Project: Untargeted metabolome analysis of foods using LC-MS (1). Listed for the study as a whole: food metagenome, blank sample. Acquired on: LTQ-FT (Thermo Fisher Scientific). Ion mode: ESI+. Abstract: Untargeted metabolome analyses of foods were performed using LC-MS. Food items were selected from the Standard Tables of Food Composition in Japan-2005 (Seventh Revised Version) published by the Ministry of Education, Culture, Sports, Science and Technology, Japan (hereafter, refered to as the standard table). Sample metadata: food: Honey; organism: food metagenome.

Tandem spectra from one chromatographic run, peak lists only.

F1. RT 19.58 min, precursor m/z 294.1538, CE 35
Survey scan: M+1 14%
1. 276.1625;1.000

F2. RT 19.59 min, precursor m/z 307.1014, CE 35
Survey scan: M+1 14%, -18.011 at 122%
1. 144.9258;0.110
2. 180.9785;0.065
3. 229.0676;0.064
4. 241.0412;0.086
5. 242.9671;0.138
6. 253.0313;0.131
7. 261.0519;0.205
8. 271.0636;0.371
9. 288.3414;0.136
10. 289.1674;1.000

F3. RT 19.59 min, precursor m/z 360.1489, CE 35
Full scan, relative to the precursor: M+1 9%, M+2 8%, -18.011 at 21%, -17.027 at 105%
1. 126.9205;0.044
2. 162.8553;0.057
3. 179.9660;0.057
4. 198.1206;0.030
5. 288.8216;0.094
6. 324.3220;0.222
7. 325.0258;1.000
8. 332.2963;0.131
9. 342.0623;0.438
10. 342.9639;0.047

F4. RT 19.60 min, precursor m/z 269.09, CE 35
1. 125.0152;0.047
2. 134.9728;0.029
3. 135.9035;0.038
4. 136.9417;1.000
5. 204.9815;0.050
6. 209.0739;0.098
7. 215.1803;0.039
8. 223.2322;0.094
9. 233.1358;0.101
10. 251.1056;0.455

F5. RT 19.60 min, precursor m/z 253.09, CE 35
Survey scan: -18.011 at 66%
1. 96.9254;0.045
2. 153.0331;0.040
3. 186.7898;0.129
4. 188.8889;0.103
5. 198.9473;0.205
6. 207.0249;0.177
7. 217.0006;0.703
8. 222.8327;0.058
9. 225.0896;0.079
10. 235.1475;1.000

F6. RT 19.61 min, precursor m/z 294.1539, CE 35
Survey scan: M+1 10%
1. 276.1386;1.000

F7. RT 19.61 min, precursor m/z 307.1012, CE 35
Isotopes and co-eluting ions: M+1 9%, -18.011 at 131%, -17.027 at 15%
1. 144.9818;0.147
2. 162.9439;0.055
3. 229.0587;0.049
4. 240.9137;0.103
5. 243.1798;0.062
6. 247.0478;0.051
7. 261.0683;0.129
8. 271.0128;0.242
9. 277.3038;0.043
10. 289.0370;1.000

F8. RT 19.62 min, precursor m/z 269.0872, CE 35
1. 137.0887;0.614
2. 179.1163;0.155
3. 207.1707;0.071
4. 211.2027;0.081
5. 221.0540;0.112
6. 223.2309;0.086
7. 225.2311;0.159
8. 233.2381;0.140
9. 241.2981;0.170
10. 251.1255;1.000

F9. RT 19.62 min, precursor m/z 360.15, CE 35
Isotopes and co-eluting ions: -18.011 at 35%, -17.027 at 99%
1. 162.8949;0.027
2. 179.8524;0.061
3. 198.0070;0.031
4. 288.7697;0.081
5. 323.6600;0.041
6. 324.8712;1.000
7. 332.1083;0.145
8. 342.1521;0.354
9. 342.9960;0.035

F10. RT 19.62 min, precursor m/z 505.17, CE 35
1. 276.2096;0.100
2. 307.2694;0.116
3. 325.3972;0.122
4. 343.2341;0.102
5. 385.2362;0.062
6. 468.3293;0.077
7. 469.2596;0.280
8. 486.3772;0.738
9. 487.3033;1.000
10. 495.7812;0.070

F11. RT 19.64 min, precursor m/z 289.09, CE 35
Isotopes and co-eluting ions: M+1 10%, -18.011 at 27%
1. 126.8815;0.247
2. 144.8394;0.103
3. 208.0491;0.085
4. 211.0822;0.084
5. 223.0326;0.142
6. 229.0449;0.097
7. 243.0964;0.158
8. 252.9529;0.348
9. 270.9694;1.000
10. 280.0020;0.328

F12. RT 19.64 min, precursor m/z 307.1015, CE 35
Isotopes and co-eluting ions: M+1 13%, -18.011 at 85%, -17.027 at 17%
1. 144.9801;0.146
2. 211.0343;0.072
3. 228.9060;0.067
4. 240.9012;0.082
5. 242.9953;0.087
6. 253.1165;0.067
7. 260.9598;0.223
8. 271.0529;0.316
9. 278.9731;0.077
10. 288.9629;1.000

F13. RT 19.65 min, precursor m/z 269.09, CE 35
1. 136.8997;1.000
2. 185.1990;0.025
3. 195.1119;0.034
4. 208.9052;0.023
5. 212.2417;0.021
6. 221.2295;0.046
7. 241.1820;0.028
8. 251.2120;0.252

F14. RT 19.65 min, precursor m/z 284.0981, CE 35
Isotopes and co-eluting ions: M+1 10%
1. 151.9270;0.898
2. 152.9757;1.000
3. 223.0111;0.023
4. 225.1397;0.035
5. 239.0809;0.053
6. 249.0589;0.050
7. 267.2177;0.138

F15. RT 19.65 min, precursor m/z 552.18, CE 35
1. 284.0407;1.000
2. 305.0394;0.093
3. 380.1995;0.074
4. 382.1897;0.067
5. 390.1368;0.114
6. 435.2307;0.064
7. 462.2600;0.140
8. 528.7104;0.200
9. 533.6403;0.279
10. 534.3475;0.556

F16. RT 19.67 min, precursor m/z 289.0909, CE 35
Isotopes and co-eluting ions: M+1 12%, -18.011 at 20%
1. 127.0544;0.281
2. 144.8417;0.076
3. 181.0037;0.069
4. 210.9380;0.088
5. 225.0229;0.080
6. 229.0605;0.076
7. 235.1517;0.075
8. 253.0684;0.293
9. 271.1193;1.000
10. 280.1259;0.157

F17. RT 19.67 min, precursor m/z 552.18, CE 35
1. 209.1513;0.086
2. 284.1151;1.000
3. 318.0240;0.085
4. 320.2396;0.157
5. 355.1352;0.167
6. 419.3203;0.096
7. 449.8654;0.088
8. 509.8718;0.207
9. 533.4736;0.487
10. 534.3828;0.886

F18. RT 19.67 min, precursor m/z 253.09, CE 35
1. 156.8540;0.046
2. 163.0767;0.046
3. 187.0128;0.065
4. 189.0257;0.093
5. 191.1791;0.056
6. 192.9742;0.083
7. 198.9877;0.150
8. 206.9478;0.244
9. 217.0094;0.417
10. 235.0354;1.000

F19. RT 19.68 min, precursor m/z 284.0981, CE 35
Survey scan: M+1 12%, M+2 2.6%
1. 151.9451;0.823
2. 153.0666;1.000
3. 237.1504;0.021
4. 239.0973;0.026
5. 240.9461;0.025
6. 248.9727;0.064
7. 257.0398;0.034
8. 267.1214;0.128

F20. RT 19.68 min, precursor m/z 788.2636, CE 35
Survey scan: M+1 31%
1. 607.3826;0.500
2. 620.4547;0.219
3. 752.6833;1.000
4. 769.0176;0.295
5. 771.4650;0.279

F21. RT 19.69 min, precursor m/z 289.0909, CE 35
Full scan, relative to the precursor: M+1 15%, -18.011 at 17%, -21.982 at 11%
1. 126.9923;0.380
2. 144.8127;0.118
3. 162.9324;0.094
4. 168.8566;0.130
5. 223.0221;0.117
6. 228.9952;0.103
7. 253.0805;0.457
8. 261.0084;0.091
9. 271.0123;1.000
10. 280.1101;0.287

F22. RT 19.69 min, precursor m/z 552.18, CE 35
1. 284.2053;1.000
2. 356.4113;0.105
3. 390.0400;0.082
4. 492.2935;0.185
5. 533.3123;0.342
6. 534.3741;0.101

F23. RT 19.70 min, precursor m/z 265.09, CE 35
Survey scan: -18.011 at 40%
1. 84.9299;0.042
2. 127.0162;0.058
3. 186.9106;0.052
4. 200.8313;0.044
5. 204.9808;0.079
6. 210.9407;0.057
7. 219.0323;0.188
8. 228.9140;0.225
9. 237.1181;0.060
10. 247.0721;1.000

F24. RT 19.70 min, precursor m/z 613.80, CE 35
1. 283.9239;0.316
2. 352.1641;0.775
3. 443.0249;1.000
4. 515.6698;0.607
5. 530.3196;0.356
6. 551.3564;0.306
7. 567.7399;0.268
8. 576.9057;0.308
9. 595.5811;0.632
10. 596.3375;0.425

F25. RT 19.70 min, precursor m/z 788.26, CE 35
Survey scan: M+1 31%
1. 284.2585;0.985
2. 530.3051;0.304
3. 626.1830;0.568
4. 716.1475;1.000
5. 723.0368;0.142
6. 752.7811;0.480
7. 770.3886;0.385

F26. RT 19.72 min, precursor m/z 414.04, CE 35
1. 236.1395;0.067
2. 294.0521;0.119
3. 299.3123;0.029
4. 319.3856;0.030
5. 323.9809;1.000
6. 366.0591;0.024
7. 377.8837;0.101
8. 395.4706;0.107
9. 396.1111;0.325
10. 404.8509;0.065

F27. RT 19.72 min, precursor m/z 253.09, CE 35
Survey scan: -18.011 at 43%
1. 97.0014;0.083
2. 135.9780;0.064
3. 138.9461;0.083
4. 180.9662;0.110
5. 186.8649;0.103
6. 188.9445;0.166
7. 199.0046;0.211
8. 206.8964;0.227
9. 217.0724;0.375
10. 235.0014;1.000

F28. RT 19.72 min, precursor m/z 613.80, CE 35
1. 416.0564;0.382
2. 443.2841;1.000
3. 452.0699;0.157
4. 467.3668;0.230
5. 483.7393;0.442
6. 484.4099;0.410
7. 524.5555;0.297
8. 563.2844;0.222
9. 595.3105;0.878
10. 596.3746;0.255

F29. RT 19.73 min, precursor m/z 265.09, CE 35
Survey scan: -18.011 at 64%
1. 169.2063;0.062
2. 183.2372;0.050
3. 199.0234;0.094
4. 201.1432;0.070
5. 203.1900;0.057
6. 205.0777;0.084
7. 219.0202;0.132
8. 228.9891;0.391
9. 247.0269;1.000
10. 255.7707;0.100

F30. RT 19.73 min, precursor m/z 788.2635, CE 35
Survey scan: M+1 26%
1. 603.6572;0.462
2. 626.4208;1.000
3. 648.7182;0.315
4. 704.4337;0.689
5. 714.2658;0.304
6. 728.5611;0.289
7. 734.4954;0.358
8. 770.4120;0.477
9. 774.8305;0.726

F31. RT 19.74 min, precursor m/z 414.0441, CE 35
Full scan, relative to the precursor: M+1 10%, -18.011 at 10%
1. 294.0683;0.149
2. 324.0468;1.000
3. 396.1176;0.197

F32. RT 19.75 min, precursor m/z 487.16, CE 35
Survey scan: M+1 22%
1. 275.7254;0.161
2. 288.8985;0.263
3. 306.1926;0.153
4. 324.8062;1.000
5. 396.2929;0.178
6. 397.2212;0.287
7. 428.3078;0.144
8. 450.7110;0.203
9. 468.1914;0.476
10. 469.0365;0.690

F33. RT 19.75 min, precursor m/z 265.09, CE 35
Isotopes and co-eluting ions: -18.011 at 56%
1. 162.9881;0.056
2. 186.9729;0.089
3. 189.0742;0.037
4. 198.8504;0.038
5. 201.0412;0.143
6. 211.1517;0.093
7. 219.1515;0.144
8. 229.1447;0.254
9. 237.1665;0.104
10. 247.0526;1.000

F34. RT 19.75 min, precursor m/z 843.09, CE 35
1. 365.2717;1.000
2. 645.3723;0.374
3. 668.3931;0.381
4. 824.1952;0.355
5. 825.6464;0.654

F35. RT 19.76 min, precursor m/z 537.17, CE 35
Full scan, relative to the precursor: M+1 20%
1. 172.9291;0.053
2. 230.0782;0.048
3. 268.9159;0.155
4. 375.2025;0.079
5. 417.1462;0.058
6. 453.4548;0.083
7. 501.3616;0.266
8. 502.3171;0.090
9. 519.1507;1.000
10. 523.1332;0.177

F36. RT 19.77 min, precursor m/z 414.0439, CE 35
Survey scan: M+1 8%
1. 294.0954;0.160
2. 306.0591;0.023
3. 323.9686;1.000
4. 377.3623;0.049
5. 395.3284;0.064
6. 396.2301;0.255

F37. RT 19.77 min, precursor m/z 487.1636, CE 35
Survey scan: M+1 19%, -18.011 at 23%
1. 288.8015;0.314
2. 306.9217;0.095
3. 324.3051;0.170
4. 325.0467;1.000
5. 396.4154;0.147
6. 397.2458;0.148
7. 441.0494;0.144
8. 451.0898;0.129
9. 468.2037;0.505
10. 469.2673;0.686

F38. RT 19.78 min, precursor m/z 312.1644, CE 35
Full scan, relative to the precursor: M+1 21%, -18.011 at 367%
1. 112.9256;0.065
2. 132.0289;1.000
3. 163.2135;0.043
4. 191.0386;0.063
5. 221.9145;0.080
6. 271.1474;0.041
7. 277.1925;0.163
8. 285.2473;0.042
9. 294.0901;0.447
10. 303.3624;0.058

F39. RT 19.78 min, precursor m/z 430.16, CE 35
1. 268.1281;0.026
2. 298.1981;1.000

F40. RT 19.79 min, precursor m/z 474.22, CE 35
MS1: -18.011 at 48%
1. 243.0086;0.087
2. 288.8588;0.084
3. 293.9202;0.070
4. 311.3155;0.070
5. 312.0673;0.183
6. 342.9626;0.094
7. 430.4366;0.136
8. 440.2259;0.087
9. 456.1227;1.000
10. 457.3348;0.305

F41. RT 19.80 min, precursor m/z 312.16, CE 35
1. 132.0498;1.000
2. 180.1832;0.067
3. 221.9868;0.182
4. 266.1695;0.065
5. 276.3276;0.182
6. 277.0131;0.191
7. 294.1396;0.591
8. 294.8637;0.114
9. 303.2146;0.094
10. 303.8404;0.069

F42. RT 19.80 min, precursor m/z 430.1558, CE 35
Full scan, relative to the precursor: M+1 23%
1. 298.1562;1.000

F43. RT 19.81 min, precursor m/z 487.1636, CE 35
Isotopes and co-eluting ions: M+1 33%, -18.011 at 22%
1. 289.0762;0.166
2. 306.1410;0.208
3. 307.1259;0.199
4. 325.0036;1.000
5. 360.4191;0.139
6. 426.7995;0.132
7. 440.7700;0.120
8. 451.2190;0.213
9. 469.4426;0.618
10. 477.8446;0.211

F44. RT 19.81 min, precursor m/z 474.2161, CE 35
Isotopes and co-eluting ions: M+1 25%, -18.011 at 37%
1. 243.1681;0.073
2. 257.1458;0.049
3. 294.0951;0.124
4. 312.0050;0.144
5. 324.9265;0.113
6. 430.4745;0.125
7. 439.1202;0.049
8. 440.2278;0.060
9. 456.2051;1.000
10. 457.3111;0.318

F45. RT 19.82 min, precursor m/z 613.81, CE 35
1. 414.2998;0.206
2. 433.4636;0.208
3. 443.0652;0.204
4. 482.0712;0.904
5. 484.2381;0.481
6. 486.0647;0.329
7. 562.1318;0.637
8. 567.3987;0.263
9. 595.2251;0.660
10. 596.3480;1.000

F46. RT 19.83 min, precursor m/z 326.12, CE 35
1. 145.8612;0.061
2. 163.8855;0.120
3. 253.9456;0.075
4. 259.7638;0.172
5. 268.3093;0.093
6. 269.2519;0.427
7. 270.2591;0.276
8. 272.0568;0.234
9. 290.0358;1.000
10. 308.1233;0.581

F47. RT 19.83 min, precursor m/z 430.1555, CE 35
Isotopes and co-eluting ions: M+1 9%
1. 298.2268;1.000

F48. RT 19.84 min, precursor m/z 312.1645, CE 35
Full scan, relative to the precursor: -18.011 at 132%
1. 132.0611;1.000
2. 221.8603;0.146
3. 252.2029;0.034
4. 253.2815;0.034
5. 266.1000;0.046
6. 277.0846;0.193
7. 284.0983;0.051
8. 294.0592;0.518
9. 295.0254;0.051
10. 302.6754;0.226

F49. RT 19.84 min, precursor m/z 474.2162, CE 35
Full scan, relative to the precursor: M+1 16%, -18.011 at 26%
1. 183.1363;0.044
2. 225.9338;0.042
3. 243.1050;0.099
4. 294.1660;0.146
5. 311.8877;0.104
6. 324.9734;0.157
7. 342.1711;0.061
8. 438.2205;0.068
9. 456.1177;1.000
10. 457.2715;0.202

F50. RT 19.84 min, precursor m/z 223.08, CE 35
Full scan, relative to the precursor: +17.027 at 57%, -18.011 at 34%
1. 96.9727;0.061
2. 126.9913;0.045
3. 158.9591;0.052
4. 169.0628;0.064
5. 176.8935;0.453
6. 187.0409;0.273
7. 192.9584;0.056
8. 195.0589;0.086
9. 204.8983;1.000
10. 207.1585;0.067

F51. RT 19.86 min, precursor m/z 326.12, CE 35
1. 126.9309;0.044
2. 163.1032;0.082
3. 217.9237;0.063
4. 254.0467;0.069
5. 260.1945;0.070
6. 269.1585;0.043
7. 272.1833;0.238
8. 289.2739;0.151
9. 289.9988;1.000
10. 308.0207;0.278

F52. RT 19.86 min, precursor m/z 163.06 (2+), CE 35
1. 84.9492;0.035
2. 96.9205;0.074
3. 114.9177;0.049
4. 116.9502;0.764
5. 126.9482;0.127
6. 134.8804;0.173
7. 144.9195;1.000

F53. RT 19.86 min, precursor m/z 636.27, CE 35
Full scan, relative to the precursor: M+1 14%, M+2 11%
1. 324.9284;1.000
2. 351.3583;0.069
3. 456.1002;0.094
4. 465.0048;0.211
5. 474.1110;0.357
6. 559.3892;0.097
7. 564.5441;0.070
8. 582.2982;0.411
9. 600.5557;0.100
10. 618.3765;0.496

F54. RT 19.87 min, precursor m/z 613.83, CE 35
1. 355.3225;0.675
2. 384.3571;0.270
3. 442.7847;0.475
4. 460.3787;0.553
5. 482.1146;0.225
6. 484.3577;0.373
7. 497.5360;0.491
8. 514.8847;0.509
9. 595.0888;1.000
10. 596.3161;0.778

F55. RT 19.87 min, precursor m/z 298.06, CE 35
1. 135.9456;0.420
2. 162.8591;0.075
3. 177.9592;0.051
4. 201.9377;0.071
5. 207.9542;0.412
6. 231.9915;0.053
7. 244.1131;0.028
8. 262.1266;0.246
9. 280.0612;1.000
10. 289.0449;0.586

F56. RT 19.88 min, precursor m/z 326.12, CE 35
1. 145.0004;0.057
2. 162.8047;0.063
3. 163.9437;0.064
4. 254.1245;0.054
5. 259.7785;0.120
6. 269.2314;0.098
7. 272.0759;0.258
8. 289.3054;0.171
9. 289.9828;1.000
10. 308.0496;0.283

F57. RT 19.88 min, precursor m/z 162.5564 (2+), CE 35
1. 84.8469;0.033
2. 96.8853;0.062
3. 98.9681;0.021
4. 102.7868;0.030
5. 114.9771;0.082
6. 116.8861;0.839
7. 127.0155;0.131
8. 134.8914;0.146
9. 144.8717;1.000

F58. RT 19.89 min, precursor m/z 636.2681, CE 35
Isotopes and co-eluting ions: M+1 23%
1. 271.1655;0.182
2. 288.8093;0.193
3. 325.0757;1.000
4. 342.7051;0.241
5. 456.1810;0.114
6. 468.7780;0.105
7. 474.0075;0.479
8. 504.0240;0.094
9. 582.3021;0.567
10. 618.4172;0.648

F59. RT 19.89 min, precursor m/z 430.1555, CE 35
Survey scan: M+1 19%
1. 298.1472;1.000
2. 299.1408;0.267

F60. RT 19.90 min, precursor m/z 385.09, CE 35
1. 223.0598;0.052
2. 258.9067;0.123
3. 265.0404;0.050
4. 277.0073;0.302
5. 294.9672;0.884
6. 307.0413;0.075
7. 325.0724;0.473
8. 336.9977;0.089
9. 349.0612;0.350
10. 367.0219;1.000
